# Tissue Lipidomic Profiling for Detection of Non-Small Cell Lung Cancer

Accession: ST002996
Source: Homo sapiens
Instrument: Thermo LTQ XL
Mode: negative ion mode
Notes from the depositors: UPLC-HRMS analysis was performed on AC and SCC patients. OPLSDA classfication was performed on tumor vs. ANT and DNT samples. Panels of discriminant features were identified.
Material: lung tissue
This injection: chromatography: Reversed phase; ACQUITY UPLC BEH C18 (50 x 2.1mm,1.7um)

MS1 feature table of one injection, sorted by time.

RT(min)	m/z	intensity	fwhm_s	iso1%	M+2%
1.49	311.1691	1.0e6	13	21	-
1.49	548.2974	9.2e5	9	28	-
1.49	507.3140	9.1e5	7	33	-
1.49	433.3325	6.5e5	9	32	-
1.49	139.0059	4.6e5	12	-	-
1.49	249.0787	4.1e5	17	-	-
1.49	412.3076	3.0e5	7	-	-
1.49	808.4780	2.9e5	10	42	-
1.49	610.2685	2.6e5	6	-	-
1.49	451.3438	2.6e5	9	-	-
1.49	678.2557	1.9e5	7	-	-
1.49	149.9935	1.8e5	19	-	-
1.49	744.4463	1.8e5	12	-	-
1.49	660.3892	1.8e5	9	-	-
1.49	196.9838	1.6e5	256	-	-
1.49	467.3226	1.6e5	7	-	-
1.49	311.2020	1.6e5	12	-	-
1.49	327.2544	1.3e5	12	-	-
1.49	321.2201	1.3e5	13	-	-
1.49	799.4614	1.1e5	15	-	-
1.51	313.2388	1.1e6	7	12	-
1.51	489.3241	1.1e6	6	28	-
1.51	524.3271	9.8e5	7	37	-
1.51	626.3843	9.7e5	6	42	-
1.51	826.4889	7.2e5	14	44	-
1.51	146.0237	5.8e5	59	-	-
1.51	383.3171	5.7e5	12	20	-
1.51	618.3787	5.2e5	7	42	-
1.51	396.3488	4.5e5	6	-	-
1.51	784.4781	4.4e5	12	41	-
1.51	370.2957	4.3e5	6	-	-
1.51	120.0782	4.2e5	8	-	-
1.51	961.6274	3.7e5	6	68	-
1.51	457.3177	3.0e5	9	-	-
1.51	187.9413	2.9e5	15	-	-
1.51	297.1531	2.9e5	13	-	-
1.51	488.3278	2.8e5	6	-	-
1.51	829.5076	2.8e5	12	-	-
1.51	353.2007	2.7e5	14	-	-
1.51	616.2851	2.6e5	8	-	-
1.51	590.3838	2.5e5	12	-	-
1.51	614.3836	2.4e5	9	56	-
1.51	225.0126	2.3e5	72	-	-
1.51	846.5126	2.2e5	13	-	-
1.51	452.3154	1.9e5	6	-	-
1.51	494.3258	1.8e5	6	-	-
1.51	564.3730	1.8e5	6	-	-
1.51	772.4770	1.8e5	7	-	-
1.51	852.5044	1.7e5	9	-	-
1.51	881.4988	1.7e5	8	-	-
1.51	449.3275	1.3e5	10	-	-
1.51	173.0461	1.3e5	63	-	-
1.51	146.9602	1.2e5	14	-	-
1.51	157.0510	1.2e5	94	-	-
1.51	169.0511	1.1e5	42	-	-
1.51	532.3413	1.0e5	12	-	-
1.51	730.4314	9.9e4	19	-	-
1.51	431.3174	9.8e4	9	-	-
1.53	511.3643	9.9e5	7	32	-
1.53	578.3475	9.7e5	8	31	-
1.53	800.4733	9.7e5	15	56	-
1.53	810.4934	6.1e5	8	-	-
1.53	802.4883	5.8e5	13	36	-
1.53	309.1746	5.4e5	13	-	-
1.53	786.4930	4.8e5	12	40	23
1.53	426.2915	3.9e5	8	-	-
1.53	591.4636	3.7e5	9	45	-
1.53	610.3518	3.5e5	6	-	-
1.53	339.2543	3.5e5	6	-	-
1.53	429.2671	3.4e5	6	-	-
1.53	457.1135	3.3e5	6	-	-
1.53	407.3169	3.2e5	6	-	-
1.53	824.4729	2.8e5	14	-	-
1.53	423.2939	2.7e5	10	-	-
1.53	830.5167	2.4e5	13	-	-
1.53	399.2691	2.2e5	6	-	-
1.53	589.4479	2.2e5	8	-	-
1.53	451.1148	2.1e5	5	-	-
1.53	158.9746	2.1e5	20	-	-
1.53	686.4044	2.0e5	8	-	-
1.53	803.5050	2.0e5	9	-	-
1.53	687.4088	1.9e5	9	-	-
1.53	279.9942	1.8e5	53	-	-
1.53	509.3852	1.8e5	13	-	-
1.53	395.3175	1.8e5	8	-	-
1.53	814.5225	1.7e5	5	-	-
1.53	459.1157	1.7e5	5	-	-
1.53	215.0325	1.7e5	12	-	-
1.53	644.3942	1.7e5	7	-	-
1.53	670.4098	1.6e5	12	-	-
1.53	256.1921	1.4e5	12	-	-
1.53	530.1779	1.4e5	19	-	-
1.53	495.3148	1.4e5	13	-	-
1.53	170.0352	1.4e5	16	-	-
1.53	281.9910	1.4e5	19	-	-
1.53	783.4640	1.1e5	9	-	-
1.53	147.0189	1.0e5	7	-	-
1.53	185.0461	1.0e5	17	-	-
1.53	674.4044	9.7e4	7	-	-
1.53	507.1504	9.0e4	6	-	-
1.53	343.1313	8.9e4	13	-	-
1.55	368.2630	5.2e5	7	33	-
1.55	421.3331	4.8e5	9	35	-
1.55	447.3488	3.1e5	9	34	-
1.55	454.1144	1.9e5	6	-	-
1.55	505.2604	1.8e5	5	-	-
1.55	813.5133	1.6e5	12	-	-
1.55	693.5496	1.4e5	7	-	-
1.55	400.2533	1.2e5	6	-	-
1.55	295.0130	1.1e5	17	-	-
1.55	449.2711	8.6e4	7	-	-
1.55	428.2702	8.5e4	7	-	-
1.57	531.1739	5.6e5	20	28	-
1.57	354.3018	4.8e5	6	-	-
1.57	467.3749	4.4e5	7	32	-
1.57	463.2868	1.9e5	12	-	-
1.57	708.4091	1.7e5	8	-	-
1.57	430.3332	1.1e5	5	-	-
1.59	445.3328	1.0e6	8	37	-
1.59	244.0674	7.0e5	12	-	-
1.59	435.2889	6.2e5	5	-	-
1.59	573.4527	2.4e5	12	-	-
1.59	617.3674	1.1e5	7	-	-
1.61	620.3578	1.9e5	20	41	-
1.63	403.2625	9.4e5	8	24	-
1.63	552.3679	4.5e5	8	30	-
1.63	129.0546	1.0e5	110	-	-
1.63	539.4328	9.1e4	5	-	-
1.67	226.9783	9.0e4	35	-	-
1.69	437.3042	2.2e5	7	26	-
1.69	582.3791	2.2e5	9	32	-
1.69	640.3998	1.8e5	8	45	-
1.69	109.0395	1.6e5	24	-	-
1.69	730.4671	1.3e5	9	39	-
1.71	627.3523	1.5e5	8	45	-
1.71	872.5307	1.3e5	9	42	-
1.71	912.9242	1.1e5	7	-	-
1.71	305.2489	8.1e4	7	-	-
1.73	646.3947	4.6e5	7	37	-
1.73	532.3027	3.7e5	9	29	-
1.73	552.3317	3.2e5	9	35	-
1.73	562.3523	2.3e5	9	26	-
1.73	958.9291	1.8e5	7	21	-
1.73	418.3001	1.8e5	7	-	-
1.73	929.6385	1.5e5	6	56	-
1.73	594.2732	1.2e5	8	-	-
1.73	426.3149	1.1e5	6	-	-
1.73	549.2936	9.1e4	7	-	-
1.73	444.3161	8.4e4	5	-	-
1.73	562.2928	8.3e4	7	-	-
1.73	136.0506	8.2e4	24	-	-
1.75	469.0216	2.0e5	22	-	-
1.75	600.2906	1.2e5	8	-	-
1.75	405.2780	1.2e5	7	-	-
1.75	386.2741	7.7e4	13	-	-
1.77	490.3307	2.5e5	8	32	-
1.77	580.3688	2.1e5	11	37	-
1.79	133.0396	1.0e5	191	-	-
1.81	494.3259	1.6e5	8	33	-
1.83	477.3050	3.2e5	8	36	-
1.83	891.5241	1.1e5	14	61	-
1.83	463.2896	1.1e5	15	-	-
1.83	489.3246	7.8e4	7	-	-
1.85	299.2595	1.0e6	7	21	-
1.85	356.2635	1.5e5	9	24	-
1.85	609.3629	1.4e5	12	45	-
1.85	481.3387	8.0e4	7	-	-
1.87	604.3634	2.0e5	9	34	-
1.87	655.4437	9.3e4	7	-	-
1.89	725.1240	3.5e5	6	54	39
1.90	197.9627	2.1e5	14	-	-
1.94	313.0790	4.0e5	6	18	-
1.94	165.0400	2.3e5	6	-	-
1.94	146.9650	2.0e5	13	-	-
1.94	655.1605	1.9e5	6	63	45
1.94	152.9772	1.7e5	8	-	-
1.94	195.0246	1.6e5	9	-	-
1.94	154.9728	1.5e5	8	-	-
1.94	384.9358	1.3e5	5	-	-
1.94	239.0597	9.7e4	5	-	-
1.96	503.3405	8.9e4	7	-	-
1.98	889.5101	1.2e5	18	60	-
1.98	355.1588	1.1e5	6	-	-
1.98	590.3834	9.6e4	13	-	-
1.98	535.3469	9.6e4	6	-	-
1.98	331.2648	9.2e4	11	-	-
1.98	856.5357	8.8e4	12	-	-
1.98	353.2701	8.7e4	7	-	-
2.00	339.2003	1.0e6	11	-	-
2.00	564.3738	9.8e5	7	42	-
2.00	325.1848	7.5e5	11	20	-
2.00	786.4940	6.4e5	7	37	-
2.00	770.4978	5.4e5	8	35	-
2.00	828.5047	5.4e5	8	36	-
2.00	479.3208	5.1e5	7	32	-
2.00	794.4990	4.8e5	8	40	-
2.00	311.1692	4.6e5	11	-	-
2.00	255.2331	4.6e5	8	20	-
2.00	812.5095	4.5e5	11	50	-
2.00	580.3687	4.5e5	9	38	-
2.00	796.5143	4.1e5	8	39	28
2.00	810.4943	3.6e5	9	49	-
2.00	486.3959	2.9e5	8	46	-
2.00	792.4831	2.9e5	7	40	-
2.00	830.5195	2.6e5	9	36	-
2.00	784.4785	2.6e5	8	44	-
2.00	844.4997	2.5e5	9	58	-
2.00	507.3153	2.4e5	7	-	-
2.00	628.3991	2.4e5	6	31	-
2.00	433.1136	2.3e5	7	-	-
2.00	846.5145	2.2e5	9	44	-
2.00	437.3096	2.2e5	9	-	-
2.00	505.3564	1.9e5	7	31	-
2.00	207.0677	1.9e5	11	-	-
2.00	431.1131	1.8e5	6	-	-
2.00	493.3907	1.7e5	8	-	-
2.00	654.4154	1.7e5	7	-	-
2.00	242.9435	1.7e5	13	-	-
2.00	236.1053	1.7e5	11	-	-
2.00	800.4733	1.7e5	8	-	-
2.00	310.1319	1.6e5	12	-	-
2.00	613.3618	1.6e5	9	-	-
2.00	931.5211	1.6e5	9	51	-
2.00	430.1142	1.6e5	6	-	-
2.00	467.3747	1.5e5	6	-	-
2.00	427.1147	1.5e5	6	-	-
2.00	353.2008	1.4e5	11	-	-
2.00	915.5254	1.3e5	14	-	-
2.00	808.4776	1.3e5	9	-	-
2.00	435.3487	1.3e5	8	-	-
2.00	432.1143	1.2e5	6	-	-
2.00	836.5115	1.2e5	6	-	-
2.00	838.5251	1.1e5	7	-	-
2.00	530.1781	1.0e5	11	-	-
2.00	181.0621	1.0e5	6	-	-
2.00	854.5205	9.6e4	8	-	-
2.00	494.3938	9.3e4	6	-	-
2.00	381.2317	9.2e4	8	-	-
2.00	479.3748	8.7e4	7	-	-
2.00	195.0504	8.7e4	11	-	-
2.00	782.4622	8.4e4	8	-	-
2.00	644.4308	8.2e4	7	-	-
2.00	852.5056	8.2e4	8	-	-
2.00	835.5139	7.9e4	7	-	-
2.00	367.2859	7.7e4	8	-	-
2.00	369.3378	7.6e4	9	-	-
2.00	465.3592	7.6e4	13	-	-
2.02	174.9553	9.6e5	108	-	-
2.02	139.0059	3.5e5	6	-	-
2.02	311.1160	2.7e5	11	-	-
2.02	187.0373	2.5e5	9	-	-
2.02	189.0076	1.9e5	83	-	-
2.02	673.3998	1.4e5	9	57	-
2.02	668.4304	1.4e5	5	-	-
2.02	304.9144	1.3e5	12	-	-
2.02	176.9615	1.2e5	15	-	-
2.02	650.3841	1.2e5	6	-	-
2.02	573.4530	1.1e5	12	-	-
2.02	311.2021	1.1e5	9	-	-
2.02	670.4097	1.0e5	11	61	-
2.02	632.3937	9.9e4	6	-	-
2.02	189.0569	8.7e4	18	-	-
2.02	248.0826	8.7e4	18	-	-
2.02	197.0463	8.7e4	50	-	-
2.02	189.0343	8.1e4	9	-	-
2.04	293.1759	9.2e5	11	21	-
2.04	593.4798	8.7e5	7	40	8
2.04	227.0771	8.2e5	9	12	-
2.04	397.3327	8.1e5	6	24	-
2.04	265.1482	8.0e5	11	12	-
2.04	447.3485	6.7e5	7	27	-
2.04	473.3641	6.1e5	7	33	-
2.04	242.1762	4.0e5	9	14	-
2.04	449.3649	2.9e5	7	29	-
2.04	278.0932	2.7e5	21	-	-
2.04	369.1212	2.3e5	12	-	-
2.04	309.1746	2.3e5	13	-	-
2.04	337.2059	1.4e5	9	-	-
2.04	531.3719	1.3e5	6	-	-
2.04	445.3326	1.3e5	8	-	-
2.04	517.3903	1.3e5	7	49	-
2.04	575.4692	1.2e5	8	58	-
2.04	297.1532	1.2e5	9	-	-
2.04	519.4063	1.2e5	11	-	-
2.04	115.9195	1.1e5	27	-	-
2.04	266.0883	1.0e5	12	-	-
2.04	947.5911	1.0e5	6	-	-
2.04	221.1545	9.2e4	11	-	-
2.04	411.3484	8.9e4	6	-	-
2.04	271.2283	8.9e4	9	-	-
2.04	343.1143	8.5e4	12	-	-
2.04	355.3224	8.0e4	8	-	-
2.04	164.0638	7.6e4	12	-	-
2.04	378.9188	7.6e4	13	-	-
2.06	279.0895	1.1e6	11	8	-
2.06	244.0674	8.5e5	21	7	-
2.06	340.1302	7.1e5	11	-	-
2.06	433.3328	6.0e5	6	32	-
2.06	470.1269	4.6e5	12	21	-
2.06	929.5804	3.9e5	5	57	-
2.06	249.0788	3.5e5	13	-	-
2.06	383.3172	3.5e5	7	27	-
2.06	459.1293	3.2e5	7	19	54
2.06	850.5466	3.0e5	14	53	-
2.06	453.1306	2.5e5	6	-	-
2.06	457.1285	2.3e5	6	-	-
2.06	456.1296	2.2e5	7	-	-
2.06	340.2037	2.2e5	9	-	-
2.06	743.3662	2.1e5	6	44	-
2.06	447.2889	2.0e5	6	-	-
2.06	539.4324	1.9e5	9	35	-
2.06	251.0352	1.8e5	8	-	-
2.06	458.1302	1.7e5	6	-	-
2.06	423.3486	1.7e5	8	33	-
2.06	478.3305	1.6e5	9	-	-
2.06	455.1280	1.5e5	6	-	-
2.06	367.2646	1.5e5	12	-	-
2.06	473.2833	1.4e5	12	33	-
2.06	591.4639	1.4e5	7	49	-
2.06	547.1469	1.4e5	12	-	-
2.06	381.1747	1.4e5	6	-	-
2.06	697.3611	1.2e5	6	-	-
2.06	215.0325	1.1e5	8	-	-
2.06	778.5032	1.1e5	11	-	-
2.06	421.2271	1.0e5	9	-	-
2.06	473.3056	1.0e5	6	-	-
2.06	310.9313	1.0e5	12	-	-
2.06	312.1725	1.0e5	8	-	-
2.06	475.2563	9.6e4	7	-	-
2.06	491.3745	9.3e4	9	-	-
2.06	357.2805	8.6e4	6	-	-
2.06	301.0180	8.6e4	9	-	-
2.06	321.2108	8.4e4	9	-	-
2.06	195.9971	8.1e4	12	-	-
2.06	310.0896	7.9e4	13	-	-
2.08	596.3943	4.8e5	9	25	-
2.08	235.0628	2.0e5	9	-	-
2.08	509.3310	1.3e5	5	-	-
2.08	774.4943	1.2e5	6	-	-
2.08	622.4099	1.2e5	11	52	-
2.08	265.0738	1.1e5	14	-	-
2.08	409.0970	9.4e4	11	-	-
2.08	397.2268	8.9e4	9	-	-
2.08	471.3334	8.8e4	6	-	-
2.08	916.5248	8.6e4	11	-	-
2.10	655.4223	3.8e5	11	43	-
2.10	249.9782	3.4e5	6	-	-
2.10	160.8412	3.3e5	7	-	-
2.10	162.8382	3.2e5	3	-	-
2.10	235.9260	2.9e5	8	-	-
2.10	659.3848	1.2e5	6	-	-
2.10	495.3697	1.2e5	16	-	-
2.10	523.0898	8.0e4	14	-	-
2.14	834.5515	3.5e5	23	45	18
2.14	609.3626	1.6e5	7	-	-
2.14	197.9627	9.9e4	6	-	-
2.14	876.5617	9.4e4	21	56	-
2.16	456.1057	2.0e5	7	-	-
2.16	666.0608	1.0e5	27	-	-
2.16	967.5724	9.1e4	8	-	-
2.18	508.3413	4.7e5	9	29	-
2.18	534.3572	2.7e5	9	39	-
2.18	994.5927	1.0e5	8	-	-
2.18	558.3657	9.3e4	12	-	-
2.18	341.2700	8.4e4	11	-	-
2.18	874.5464	7.8e4	46	-	-
2.20	550.2831	3.5e5	11	-	-
2.20	305.9370	2.8e5	9	-	-
2.20	269.9602	1.8e5	12	-	-
2.20	687.4160	1.7e5	6	62	-
2.20	531.3466	1.6e5	9	-	-
2.20	406.1093	1.5e5	22	-	-
2.20	182.8609	1.1e5	6	-	-
2.20	264.7669	9.8e4	12	-	-
2.20	481.1237	7.8e4	8	-	-
2.22	174.8281	1.1e6	8	-	-
2.22	191.0193	1.1e6	8	7	-
2.22	197.8075	4.6e5	7	-	-
2.22	139.0059	3.8e5	7	-	-
2.22	176.8255	3.6e5	8	-	-
2.22	231.9315	3.4e5	7	-	-
2.22	485.2944	3.2e5	6	-	-
2.22	197.8517	3.1e5	9	-	-
2.22	199.8045	2.8e5	7	-	-
2.22	370.2791	2.6e5	9	27	-
2.22	601.2806	2.5e5	11	42	-
2.22	195.8547	2.4e5	9	-	-
2.22	262.7691	2.1e5	9	-	-
2.22	187.9412	1.8e5	7	-	-
2.22	523.2633	1.8e5	9	-	-
2.22	860.5669	1.6e5	14	44	-
2.22	116.3268	1.4e5	8	-	-
2.22	199.8494	1.4e5	9	-	-
2.22	532.1811	1.4e5	8	-	-
2.22	178.8582	1.3e5	8	-	-
2.22	465.9738	1.3e5	9	-	-
2.22	134.8936	1.2e5	7	-	-
2.22	111.0075	1.2e5	9	-	-
2.22	639.3213	1.2e5	5	-	-
2.22	847.4530	1.1e5	6	-	-
